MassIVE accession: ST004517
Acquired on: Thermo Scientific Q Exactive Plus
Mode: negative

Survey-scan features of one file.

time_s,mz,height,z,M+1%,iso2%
521,815.4158,1.2e5,1,38,12
522,413.2005,2.4e5,1,20,-
522,819.3685,1.8e5,1,43,14
522,699.3534,1.5e5,1,38,-
523,494.0943,1.3e5,1,22,-
523,489.1617,1.2e5,1,26,-
524,199.0978,8.9e4,1,11,-
525,146.9661,5.7e5,-,-,-
525,365.1972,1.1e5,1,17,-
525,805.3439,9.5e4,2,78,-
525,969.5506,9.5e4,1,50,15
525,317.1510,2.0e5,1,18,-
525,1092.6245,9.6e4,1,59,22
526,999.5988,4.9e5,1,45,15
526,112.9856,1.1e6,-,-,-
526,415.1039,1.7e5,1,23,-
527,466.2925,2.7e5,1,26,4
528,459.1700,4.8e5,1,25,3
528,343.2129,2.4e5,1,22,-
528,228.0736,2.3e5,2,22,-
528,560.2661,1.7e5,2,57,-
528,229.0814,1.5e5,2,19,-
528,285.0408,1.5e5,1,15,-
528,457.1541,1.1e5,1,25,-
529,296.6172,1.1e6,2,31,-
529,340.2132,4.8e5,1,20,-
529,403.2089,9.3e4,1,22,-
530,473.2031,5.2e5,1,24,4
530,413.0882,1.8e5,1,25,-
530,363.1789,1.6e5,1,15,-
530,594.2415,1.3e5,1,33,-
530,415.1725,9.4e4,1,24,-
530,443.1564,3.8e5,1,26,-
530,255.1142,1.3e5,1,15,-
530,436.2377,1.2e5,1,26,-
531,331.1303,2.8e5,1,18,-
531,1089.6135,2.5e5,1,49,18
531,765.3579,1.9e5,1,49,12
531,837.4407,1.4e5,1,52,17
531,257.1300,1.1e5,-,-,-
